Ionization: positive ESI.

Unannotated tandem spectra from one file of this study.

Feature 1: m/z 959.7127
59.0609 | 8 / 71.0863 | 10 / 85.1021 | 5 / 541.1277 | 5 / 542.3404 | 2 / 564.3539 | 2 / 644.4968 | 5 / 713.5327 | 17 /
782.5695 | 13 / 808.5851 | 4 / 855.2159 | 100 / 867.7130 | 2 / 878.7324 | 7 / 911.7323 | 2

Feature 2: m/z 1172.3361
59.0609 | 41 / 158.9654 | 35 / 445.3169 | 19 / 643.4935 | 100 / 665.4495 | 38 / 671.5239 | 43 / 707.1765 | 25 / 709.4763 | 37 /
731.5445 | 12 / 753.5018 | 37 / 780.5533 | 12 / 782.5693 | 72 / 797.5306 | 26 / 808.5850 | 22 / 841.5572 | 20 / 885.5850 | 18 /
893.7283 | 11 / 911.7310 | 11 / 1039.6479 | 16 / 1083.6738 | 18 / 1127.7001 | 16 / 1151.2914 | 14

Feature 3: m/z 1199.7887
59.0609 | 7 / 71.0863 | 11 / 85.1020 | 5 / 541.1279 | 5 / 643.4935 | 21 / 671.5239 | 9 / 707.1765 | 5 / 713.4520 | 17 /
723.4913 | 2 / 855.2161 | 100 / 889.6451 | 5

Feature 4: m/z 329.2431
57.0707 | 15 / 59.0609 | 10 / 71.0863 | 13 / 74.0971 | 5 / 85.1020 | 9 / 89.0605 | 2 / 102.1284 | 93 / 103.1320 | 4 /
107.9676 | 5 / 116.0534 | 4 / 130.1597 | 3 / 158.9654 | 9 / 172.1169 | 3 / 184.0742 | 100 / 185.0782 | 3

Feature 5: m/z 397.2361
57.0707 | 15 / 59.0609 | 10 / 71.0863 | 13 / 74.0971 | 5 / 85.1020 | 7 / 89.0605 | 2 / 102.1284 | 93 / 103.1320 | 4 /
107.9676 | 5 / 116.0534 | 4 / 130.1597 | 3 / 158.9654 | 9 / 172.1169 | 3 / 184.0742 | 100 / 185.0782 | 3 / 355.0725 | 4

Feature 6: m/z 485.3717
58.0668 | 13 / 59.0609 | 100 / 64.9786 | 12 / 81.0316 | 3 / 127.1498 | 3 / 130.1597 | 31 / 146.9830 | 19 / 186.0795 | 3 /
264.2697 | 2 / 329.2445 | 18 / 361.2738 | 3 / 385.1803 | 38

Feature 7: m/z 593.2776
57.0707 | 16 / 59.0609 | 8 / 71.0863 | 13 / 74.0973 | 5 / 85.1021 | 8 / 89.0605 | 2 / 107.9674 | 4 / 116.0536 | 4 /
158.9654 | 9 / 172.1167 | 3 / 184.0742 | 100 / 185.0777 | 3 / 355.0724 | 3 / 401.2910 | 3 / 445.3167 | 5 / 489.3440 | 7 /
533.3708 | 9 / 541.1284 | 6 / 577.3971 | 9

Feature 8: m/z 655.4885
57.0707 | 63 / 71.0863 | 52 / 85.1021 | 26 / 107.9674 | 17 / 130.1597 | 13 / 281.0518 | 4 / 329.2445 | 7 / 355.0724 | 13 /
541.1284 | 25 / 615.4601 | 7 / 643.4931 | 100

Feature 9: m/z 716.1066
57.0707 | 63 / 59.0609 | 41 / 71.0863 | 52 / 85.1021 | 33 / 90.9774 | 32 / 130.1597 | 13 / 158.9654 | 35 / 371.1644 | 52 /
401.2910 | 14 / 445.3167 | 19 / 489.3440 | 29 / 533.3708 | 35 / 541.1284 | 24 / 577.3971 | 36 / 621.4232 | 35 / 643.4931 | 100 /
665.4494 | 38 / 671.5226 | 43 / 685.4396 | 54 / 707.1760 | 22 / 709.4759 | 37 / 713.5330 | 90

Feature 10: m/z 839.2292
83.0615 | 22 / 157.0844 | 34 / 357.1487 | 21 / 371.1038 | 4 / 371.1644 | 100 / 542.3404 | 18 / 625.3994 | 12 / 647.1721 | 6 /
669.4293 | 14 / 669.4970 | 14 / 685.4396 | 87 / 701.5493 | 32 / 721.4825 | 5 / 727.4948 | 3 / 727.5556 | 3 / 756.5403 | 3 /
771.6082 | 8 / 775.5721 | 15 / 780.5538 | 20 / 806.5696 | 4 / 810.5972 | 8 / 830.5776 | 3

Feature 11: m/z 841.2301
57.0707 | 63 / 59.0609 | 41 / 64.9786 | 5 / 71.0863 | 52 / 85.1021 | 26 / 130.1597 | 13 / 158.9654 | 35 / 281.0518 | 4 /
329.2445 | 7 / 541.1284 | 25 / 615.4601 | 5 / 643.4931 | 100 / 671.5226 | 43 / 707.1760 | 23 / 713.5330 | 90 / 723.4897 | 10 /
745.5952 | 7 / 749.5151 | 4 / 782.5697 | 69 / 799.5637 | 3 / 839.2394 | 2

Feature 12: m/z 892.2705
71.0863 | 11 / 85.1020 | 5 / 355.0725 | 2 / 541.1279 | 5 / 643.4935 | 21 / 671.5239 | 9 / 707.1765 | 5 / 713.5336 | 18 /
723.4913 | 2 / 819.5989 | 5 / 855.2161 | 100 / 889.6451 | 5

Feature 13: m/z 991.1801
57.0707 | 13 / 59.0609 | 8 / 71.0863 | 11 / 85.1021 | 5 / 130.1597 | 3 / 158.9654 | 7 / 541.1284 | 5 / 643.4931 | 20 /
707.1760 | 5 / 713.5330 | 18 / 782.5697 | 14 / 819.5978 | 5 / 841.5561 | 4 / 855.2164 | 100 / 889.6423 | 5

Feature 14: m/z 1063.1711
57.0707 | 12 / 59.0609 | 9 / 71.0863 | 10 / 85.1020 | 7 / 90.9773 | 7 / 102.1284 | 78 / 158.9655 | 7 / 371.1646 | 12 /
533.3705 | 7 / 577.3967 | 7 / 621.4229 | 8 / 665.4490 | 8 / 685.4387 | 12 / 709.4756 | 9 / 713.5320 | 17 / 753.5026 | 8 /
782.5684 | 16 / 808.5839 | 6 / 855.2153 | 100 / 871.5789 | 11 / 877.7280 | 29 / 904.7480 | 22

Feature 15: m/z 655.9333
57.0707 | 15 / 59.0609 | 10 / 71.0863 | 12 / 74.0970 | 5 / 85.1020 | 9 / 90.9773 | 9 / 102.1284 | 94 / 103.1319 | 4 /
107.9676 | 4 / 157.0846 | 5 / 158.9655 | 9 / 184.0743 | 100 / 355.0720 | 4 / 371.1646 | 16 / 385.1800 | 4 / 401.2909 | 4 /
445.3170 | 6 / 489.3437 | 7 / 533.3705 | 9 / 577.3967 | 9 / 621.4229 | 9 / 643.4940 | 24

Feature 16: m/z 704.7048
59.0609 | 69 / 127.1490 | 3 / 371.1646 | 100 / 498.8164 | 5 / 599.4935 | 9 / 625.4913 | 5 / 671.5266 | 74

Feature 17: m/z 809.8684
59.0609 | 60 / 74.0970 | 27 / 146.9828 | 11 / 157.0846 | 29 / 371.1646 | 86 / 401.2909 | 21 / 445.3170 | 34 / 489.3437 | 42 /
498.3140 | 11 / 533.3705 | 51 / 577.3967 | 51 / 621.4229 | 51 / 665.4490 | 55 / 671.5266 | 64 / 709.1760 | 12 / 709.4756 | 55 /
715.5468 | 11 / 723.4915 | 15 / 753.5026 | 55 / 760.5846 | 33 / 782.5684 | 100 / 797.5308 | 35

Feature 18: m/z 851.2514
57.0707 | 60 / 71.0863 | 51 / 85.1020 | 26 / 107.9676 | 18 / 127.1490 | 2 / 130.1598 | 13 / 158.9655 | 36 / 281.0529 | 5 /
329.2451 | 7 / 355.0720 | 13 / 541.1273 | 21 / 615.4604 | 7 / 616.4675 | 3 / 643.4940 | 100 / 707.1752 | 28 / 713.5320 | 85 /
723.4915 | 10 / 749.5107 | 4 / 781.1970 | 4 / 819.5956 | 23 / 839.2381 | 2

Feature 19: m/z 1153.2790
57.0707 | 13 / 59.0608 | 9 / 71.0863 | 10 / 90.9774 | 7 / 102.1284 | 79 / 158.9655 | 7 / 184.0743 | 85 / 371.1647 | 13 /
533.3703 | 8 / 577.3970 | 8 / 621.4230 | 7 / 643.4916 | 20 / 665.4486 | 8 / 671.5262 | 10 / 685.4393 | 12 / 709.4756 | 9 /
753.5029 | 8 / 782.5693 | 16 / 855.2152 | 100 / 871.5787 | 11 / 877.7281 | 31 / 903.7440 | 58

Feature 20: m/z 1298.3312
59.0608 | 9 / 71.0863 | 10 / 85.1021 | 5 / 158.9654 | 8 / 541.1277 | 5 / 615.4587 | 2 / 643.4906 | 20 / 671.5252 | 10 /
707.1769 | 5 / 713.5328 | 17 / 723.4906 | 2 / 782.5685 | 16 / 841.5574 | 3 / 855.2158 | 100 / 885.5848 | 3 / 889.6432 | 5 /
1127.7010 | 4 / 1151.2920 | 3 / 1152.2932 | 2 / 1171.7264 | 3

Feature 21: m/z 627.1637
73.0476 | 58 / 91.0547 | 12 / 95.0861 | 70 / 100.1126 | 100 / 109.1014 | 34 / 147.1170 | 15 / 151.0764 | 17 / 158.0894 | 9 /
173.1168 | 9 / 177.1138 | 18 / 221.0869 | 76 / 261.1131 | 17 / 262.2529 | 26 / 281.2465 | 10 / 283.0504 | 11 / 390.2803 | 7 /
521.3331 | 73 / 537.3746 | 81 / 546.1204 | 7 / 587.4721 | 6 / 598.4813 | 26 / 615.1479 | 96

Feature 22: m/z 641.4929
58.0666 | 9 / 74.0971 | 38 / 86.0975 | 17 / 130.1599 | 23 / 146.9828 | 15 / 371.1034 | 3 / 371.1645 | 100 / 490.3469 | 11 /
520.3281 | 23 / 520.8293 | 11 / 542.3413 | 23 / 542.8429 | 11 / 564.3541 | 22 / 564.8557 | 12 / 578.4009 | 16 / 586.3669 | 16 /
586.8683 | 7 / 599.4931 | 10 / 608.3802 | 12

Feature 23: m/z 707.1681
71.0863 | 100 / 85.1021 | 53 / 655.4938 | 3 / 707.1760 | 56

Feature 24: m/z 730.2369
59.0608 | 44 / 64.9781 | 6 / 74.0969 | 20 / 86.0974 | 9 / 107.9674 | 19 / 130.1598 | 12 / 146.9829 | 9 / 158.9655 | 37 /
185.0775 | 14 / 329.2452 | 7 / 490.3481 | 6 / 534.3740 | 8 / 542.3410 | 13 / 577.3970 | 38 / 599.4938 | 6 / 608.3810 | 7 /
621.4230 | 29 / 643.4916 | 100 / 666.4525 | 11 / 669.5018 | 10 / 707.1760 | 29 / 723.4911 | 11

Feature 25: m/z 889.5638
57.0707 | 13 / 71.0863 | 10 / 74.0969 | 4 / 85.1021 | 7 / 107.9674 | 4 / 116.0535 | 3 / 172.1168 | 2 / 184.0743 | 85 /
185.0775 | 3 / 355.0721 | 3 / 489.3435 | 5 / 533.3703 | 6 / 541.1279 | 5 / 621.4230 | 6 / 643.4916 | 20 / 713.5316 | 17 /
819.5964 | 5 / 855.2152 | 100 / 871.5787 | 11

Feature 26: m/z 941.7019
59.0608 | 11 / 74.0971 | 5 / 102.1284 | 100 / 103.1316 | 4 / 130.1599 | 3 / 157.0845 | 6 / 158.9654 | 9 / 371.1645 | 16 /
685.4398 | 14 / 701.5495 | 5 / 839.7121 | 4 / 867.7091 | 3 / 871.5780 | 14 / 877.7281 | 38 / 883.7072 | 2 / 885.7111 | 2 /
893.7283 | 4 / 903.7442 | 71 / 909.7153 | 2 / 911.7296 | 3

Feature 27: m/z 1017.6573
59.0609 | 11 / 102.1284 | 94 / 184.0741 | 100 / 371.1646 | 16 / 445.3171 | 6 / 489.3442 | 7 / 533.3705 | 9 / 577.3970 | 9 /
621.4233 | 9 / 665.4488 | 10 / 671.5250 | 12 / 685.4400 | 13 / 709.4754 | 10 / 753.5031 | 9 / 759.5753 | 11 / 782.5687 | 19 /
797.5302 | 7 / 808.5854 | 7 / 871.5778 | 13 / 877.7289 | 36 / 903.7442 | 68 / 929.2356 | 12

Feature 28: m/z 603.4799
57.0707 | 14 / 59.0609 | 11 / 71.0863 | 11 / 74.0970 | 4 / 83.0614 | 4 / 85.1019 | 8 / 90.9774 | 9 / 102.1284 | 94 /
103.1315 | 4 / 107.9676 | 4 / 157.0845 | 5 / 158.9653 | 9 / 184.0741 | 100 / 357.1489 | 4 / 371.1649 | 17 / 385.1808 | 4 /
401.2908 | 4 / 445.3170 | 6 / 489.3441 | 7 / 533.3710 | 9 / 541.1276 | 5 / 577.3971 | 9

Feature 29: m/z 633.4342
57.0707 | 14 / 59.0609 | 11 / 71.0863 | 11 / 74.0970 | 4 / 83.0614 | 4 / 85.1019 | 8 / 90.9774 | 9 / 102.1284 | 94 /
103.1315 | 4 / 107.9676 | 4 / 157.0845 | 5 / 158.9653 | 9 / 184.0741 | 100 / 371.1649 | 17 / 385.1808 | 5 / 401.2908 | 4 /
445.3170 | 6 / 489.3441 | 7 / 533.3710 | 9 / 541.1276 | 5 / 577.3971 | 9 / 621.4233 | 9

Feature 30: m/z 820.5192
57.0707 | 14 / 59.0609 | 11 / 71.0863 | 11 / 85.1019 | 8 / 107.9676 | 4 / 158.9653 | 9 / 184.0741 | 100 / 445.3170 | 5 /
489.3441 | 7 / 533.3710 | 9 / 541.1276 | 5 / 577.3971 | 9 / 621.4233 | 9 / 643.4926 | 21 / 665.4491 | 10 / 671.5222 | 12 /
707.1768 | 5 / 709.4756 | 10 / 713.5320 | 17 / 753.5027 | 8 / 782.5687 | 17 / 808.5850 | 6

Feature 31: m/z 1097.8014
59.0608 | 15 / 90.9774 | 12 / 107.9677 | 6 / 158.9654 | 13 / 371.1650 | 24 / 541.1273 | 6 / 615.4616 | 4 / 671.5214 | 18 /
701.5491 | 4 / 713.5336 | 20 / 759.5762 | 8 / 775.5734 | 5 / 819.5991 | 5 / 839.7119 | 8 / 867.7114 | 4 / 877.7285 | 53 /
889.6427 | 5 / 893.7258 | 6 / 903.7441 | 100 / 911.7332 | 4 / 929.2347 | 23 / 1077.2738 | 5

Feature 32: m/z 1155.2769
57.0707 | 13 / 59.0608 | 11 / 71.0863 | 10 / 90.9774 | 9 / 102.1284 | 94 / 158.9654 | 9 / 184.0743 | 97 / 371.1650 | 17 /
533.3707 | 8 / 577.3969 | 9 / 621.4230 | 9 / 665.4491 | 10 / 671.5214 | 12 / 685.4403 | 13 / 709.4757 | 10 / 753.5029 | 9 /
782.5687 | 19 / 808.5851 | 8 / 855.2165 | 100 / 871.5798 | 13 / 877.7285 | 37 / 903.7441 | 69

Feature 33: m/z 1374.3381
59.0608 | 15 / 107.9677 | 6 / 371.1650 | 24 / 520.3278 | 4 / 542.3411 | 4 / 564.3542 | 4 / 669.4265 | 3 / 671.5214 | 18 /
701.5491 | 4 / 723.4895 | 4 / 782.5687 | 25 / 808.5851 | 8 / 839.7119 | 8 / 867.7114 | 4 / 877.7285 | 53 / 893.7258 | 6 /
903.7441 | 100 / 911.7332 | 4 / 1077.2738 | 5 / 1078.2737 | 4 / 1134.2839 | 3 / 1151.2906 | 4

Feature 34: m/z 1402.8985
60.0566 | 11 / 357.1490 | 16 / 371.1650 | 79 / 385.1806 | 22 / 564.8555 | 7 / 608.3804 | 8 / 615.4616 | 13 / 622.4274 | 10 /
669.5006 | 12 / 671.5214 | 57 / 703.5634 | 9 / 731.5508 | 8 / 759.5762 | 51 / 775.5734 | 17 / 842.5610 | 7 / 868.7158 | 8 /
885.5851 | 12 / 904.7473 | 100 / 906.7558 | 8 / 929.6129 | 8 / 995.6227 | 14 / 1083.6750 | 22

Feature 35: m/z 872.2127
59.0608 | 11 / 71.0863 | 10 / 85.1020 | 5 / 385.1806 | 5 / 541.1273 | 4 / 586.3669 | 2 / 615.4616 | 3 / 643.4932 | 19 /
671.5214 | 12 / 713.5336 | 14 / 723.4895 | 2 / 759.5762 | 5 / 782.5687 | 17 / 808.5851 | 6 / 819.5991 | 4 / 855.2165 | 100 /
867.7114 | 3

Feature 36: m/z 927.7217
59.0608 | 11 / 74.0971 | 5 / 102.1284 | 100 / 103.1316 | 4 / 130.1597 | 3 / 157.0845 | 5 / 371.1036 | 18 / 685.4403 | 14 /
701.5491 | 5 / 839.7119 | 6 / 867.7114 | 3 / 871.5798 | 14 / 877.7285 | 39 / 885.7089 | 3 / 893.7258 | 4 / 903.7441 | 74 /
909.7148 | 2 / 911.7332 | 3

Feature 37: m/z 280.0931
80.9486 | 100 / 82.9457 | 20 / 96.9225 | 24 / 98.9199 | 7 / 112.8963 | 4 / 177.0261 | 2

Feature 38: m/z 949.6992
59.0610 | 12 / 74.0970 | 4 / 102.1284 | 59 / 157.0846 | 7 / 371.1648 | 22 / 670.4354 | 5 / 685.4401 | 37 / 701.5485 | 7 /
839.7099 | 7 / 867.7170 | 4 / 871.5780 | 10 / 877.7283 | 53 / 883.7100 | 3 / 893.7291 | 5 / 903.7446 | 100 / 909.7164 | 2 /
911.7316 | 3

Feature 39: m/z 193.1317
57.0707 | 13 / 59.0607 | 11 / 71.0863 | 10 / 74.0972 | 5 / 83.0617 | 3 / 85.1021 | 7 / 90.9774 | 9 / 102.1284 | 95 /
103.1318 | 4 / 107.9677 | 4 / 116.0533 | 4 / 130.1597 | 3 / 146.9829 | 2 / 157.0845 | 5 / 158.9654 | 9 / 172.1168 | 3 /
184.0743 | 100 / 185.0775 | 3

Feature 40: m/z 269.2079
83.0866 | 100 / 87.0991 | 5 / 88.0766 | 34 / 104.1092 | 10 / 117.0913 | 16 / 131.1633 | 5 / 199.1309 | 13 / 264.2704 | 26

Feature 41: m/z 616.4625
130.1597 | 100

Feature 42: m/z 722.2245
57.0707 | 13 / 59.0607 | 11 / 74.0972 | 5 / 90.9774 | 9 / 102.1284 | 95 / 107.9677 | 4 / 157.0845 | 5 / 158.9654 | 9 /
184.0743 | 100 / 371.1646 | 17 / 385.1805 | 6 / 445.3176 | 6 / 489.3443 | 8 / 533.3702 | 9 / 577.3969 | 9 / 621.4230 | 9 /
644.4978 | 5 / 665.4492 | 10 / 671.5234 | 13 / 685.4397 | 14 / 701.5513 | 5 / 709.4756 | 11

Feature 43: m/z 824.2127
59.0607 | 11 / 74.0972 | 5 / 102.1284 | 100 / 103.1318 | 4 / 157.0845 | 6 / 371.1646 | 18 / 401.2906 | 4 / 445.3176 | 6 /
489.3443 | 8 / 533.3702 | 10 / 542.3404 | 3 / 577.3969 | 9 / 621.4230 | 10 / 665.4492 | 11 / 671.5234 | 13 / 701.5513 | 5 /
709.4756 | 11 / 753.5034 | 10 / 760.5839 | 7 / 782.5688 | 20 / 797.5303 | 7 / 808.5850 | 8

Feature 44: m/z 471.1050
59.0607 | 100 / 88.0765 | 2 / 117.0917 | 2 / 172.1168 | 33 / 264.2689 | 2 / 309.2786 | 3 / 361.2738 | 3 / 371.1023 | 4 /
429.0932 | 6

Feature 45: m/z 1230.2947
57.0707 | 14 / 59.0608 | 11 / 90.9775 | 9 / 102.1284 | 100 / 184.0741 | 100 / 371.1647 | 18 / 577.3974 | 9 / 621.4230 | 9 /
643.4926 | 17 / 665.4492 | 10 / 671.5261 | 13 / 685.4390 | 14 / 709.4758 | 11 / 713.5326 | 13 / 753.5023 | 10 / 759.5764 | 14 /
782.5695 | 19 / 855.2156 | 88 / 871.5790 | 13 / 877.7283 | 40 / 903.7444 | 74 / 929.2352 | 24

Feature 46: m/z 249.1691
86.0974 | 66 / 89.0606 | 54 / 95.0865 | 9 / 146.9829 | 62 / 185.0777 | 100

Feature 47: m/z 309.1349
57.0708 | 12 / 59.0609 | 10 / 71.0862 | 7 / 74.0972 | 5 / 83.0615 | 3 / 85.1021 | 6 / 90.9774 | 10 / 102.1284 | 100 /
103.1318 | 4 / 107.9673 | 4 / 116.0536 | 3 / 130.1597 | 3 / 157.0845 | 6 / 158.9655 | 9 / 172.1169 | 3 / 184.0742 | 98 /
185.0777 | 3

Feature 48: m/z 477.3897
83.0615 | 3 / 90.9774 | 10 / 102.1284 | 100 / 103.1318 | 4 / 157.0845 | 6 / 357.1497 | 4 / 371.1645 | 18 / 385.1805 | 8

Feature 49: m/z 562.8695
57.0708 | 13 / 59.0608 | 10 / 71.0863 | 7 / 74.0971 | 5 / 85.1022 | 6 / 90.9774 | 10 / 102.1284 | 99 / 103.1316 | 4 /
107.9675 | 4 / 116.0535 | 3 / 130.1595 | 3 / 157.0847 | 6 / 158.9654 | 9 / 184.0742 | 100 / 185.0779 | 3 / 357.1490 | 4 /
371.1646 | 18 / 385.1800 | 7 / 401.2907 | 4 / 445.3175 | 6 / 489.3435 | 7 / 533.3704 | 9

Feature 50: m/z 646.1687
59.0609 | 100 / 85.1021 | 38 / 542.3406 | 31 / 542.8427 | 15 / 560.5032 | 2 / 564.3533 | 27 / 564.8552 | 16 / 565.3577 | 2 /
586.3671 | 21 / 586.8681 | 11 / 599.4894 | 12 / 608.3804 | 18 / 608.8817 | 7 / 617.5118 | 4 / 625.4928 | 8 / 630.3917 | 9 /
630.8954 | 3

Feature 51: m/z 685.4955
59.0608 | 10 / 74.0971 | 5 / 83.0614 | 3 / 90.9774 | 10 / 102.1284 | 100 / 103.1316 | 4 / 157.0847 | 6 / 357.1490 | 4 /
371.1646 | 18 / 385.1800 | 7 / 401.2907 | 4 / 445.3175 | 6 / 489.3435 | 7 / 498.3142 | 2 / 520.3281 | 3 / 533.3704 | 7 /
542.3408 | 3 / 564.3543 | 3 / 621.4231 | 9 / 665.4490 | 7 / 669.4281 | 2 / 669.5006 | 3

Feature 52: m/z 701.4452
102.1284 | 100 / 103.1318 | 4 / 130.1597 | 3 / 413.2675 | 2 / 615.4594 | 2 / 671.5234 | 13

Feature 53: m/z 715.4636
57.0708 | 12 / 59.0609 | 10 / 71.0862 | 7 / 85.1021 | 6 / 90.9774 | 10 / 102.1284 | 100 / 157.0845 | 6 / 158.9655 | 9 /
184.0742 | 98 / 371.1645 | 18 / 385.1805 | 8 / 445.3176 | 6 / 489.3438 | 7 / 533.3703 | 9 / 577.3971 | 9 / 621.4235 | 10 /
643.4907 | 12 / 665.4489 | 10 / 671.5234 | 13 / 685.4404 | 14 / 709.4756 | 11 / 713.5305 | 9

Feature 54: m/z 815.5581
57.0708 | 12 / 59.0609 | 10 / 74.0972 | 5 / 102.1284 | 100 / 157.0845 | 6 / 184.0742 | 98 / 371.1645 | 18 / 445.3176 | 6 /
489.3438 | 7 / 533.3703 | 9 / 577.3971 | 9 / 621.4235 | 10 / 665.4489 | 10 / 671.5234 | 13 / 685.4404 | 15 / 701.5495 | 5 /
709.4756 | 11 / 753.5029 | 10 / 759.5759 | 14 / 782.5690 | 18 / 797.5307 | 7 / 808.5843 | 8

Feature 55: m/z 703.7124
57.0707 | 12 / 59.0609 | 10 / 71.0863 | 7 / 74.0970 | 5 / 85.1021 | 6 / 90.9773 | 10 / 102.1284 | 100 / 157.0845 | 6 /
158.9656 | 9 / 184.0743 | 96 / 371.1644 | 18 / 385.1803 | 8 / 445.3172 | 6 / 489.3441 | 7 / 533.3698 | 9 / 577.3970 | 9 /
621.4236 | 9 / 643.4916 | 7 / 665.4492 | 10 / 671.5236 | 13 / 685.4393 | 14 / 701.5488 | 5

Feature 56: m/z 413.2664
102.1284 | 100 / 103.1317 | 4 / 130.1597 | 3 / 413.2682 | 2

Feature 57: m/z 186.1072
57.0708 | 2 / 66.0201 | 5 / 68.9829 | 17 / 70.0658 | 8 / 84.0450 | 2 / 84.9604 | 100 / 89.0606 | 3 / 110.0720 | 3 /
129.1034 | 2 / 155.9018 | 19

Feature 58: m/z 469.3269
83.0615 | 4 / 90.9773 | 9 / 102.1284 | 100 / 157.0847 | 6 / 357.1490 | 4 / 371.1646 | 18 / 385.1802 | 8

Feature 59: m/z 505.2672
57.0707 | 12 / 59.0609 | 10 / 71.0862 | 6 / 74.0971 | 5 / 83.0615 | 4 / 85.1021 | 6 / 90.9773 | 10 / 107.9674 | 4 /
116.0534 | 3 / 130.1596 | 3 / 146.9830 | 2 / 157.0847 | 7 / 158.9654 | 9 / 172.1166 | 3 / 184.0742 | 100 / 185.0780 | 3 /
371.1646 | 20 / 401.2903 | 4 / 445.3170 | 5 / 489.3437 | 8 / 498.3145 | 2

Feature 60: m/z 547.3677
57.0707 | 12 / 59.0608 | 8 / 74.0970 | 5 / 86.0972 | 2 / 90.9773 | 10 / 107.9677 | 4 / 116.0536 | 3 / 130.1597 | 3 /
157.0845 | 7 / 158.9655 | 9 / 172.1167 | 3 / 184.0743 | 100 / 185.0780 | 3 / 371.1645 | 20 / 401.2904 | 4 / 413.2682 | 2 /
445.3170 | 5 / 489.3436 | 6 / 498.3135 | 2 / 533.3700 | 9 / 542.3413 | 3

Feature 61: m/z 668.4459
59.0609 | 10 / 74.0971 | 4 / 83.0615 | 4 / 102.1284 | 100 / 157.0847 | 6 / 184.0742 | 92 / 185.0780 | 3 / 357.1490 | 4 /
371.1646 | 18 / 401.2903 | 3 / 445.3170 | 6 / 489.3437 | 7 / 533.3705 | 8 / 577.3973 | 8 / 621.4229 | 9 / 665.4490 | 10

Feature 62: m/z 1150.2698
90.9773 | 9 / 102.1284 | 100 / 157.0846 | 6 / 158.9654 | 8 / 184.0742 | 91 / 371.1647 | 18 / 385.1803 | 8 / 489.3435 | 7 /
533.3704 | 8 / 577.3973 | 8 / 621.4226 | 9 / 665.4491 | 10 / 671.5239 | 13 / 685.4392 | 14 / 709.4755 | 9 / 753.5022 | 9 /
759.5774 | 15 / 775.5767 | 6 / 782.5698 | 17 / 839.7115 | 6 / 877.7281 | 39 / 903.7440 | 73

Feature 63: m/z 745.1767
74.0970 | 4 / 83.0616 | 4 / 102.1284 | 100 / 103.1316 | 4 / 157.0846 | 6 / 184.0742 | 91 / 185.0782 | 3 / 371.1647 | 17 /
401.2903 | 3 / 445.3169 | 6 / 489.3435 | 7 / 498.3148 | 2 / 520.3277 | 3 / 533.3704 | 8 / 542.3407 | 3 / 564.3532 | 3 /
577.3973 | 8 / 621.4226 | 9 / 665.4491 | 10 / 701.5471 | 5 / 709.4755 | 9
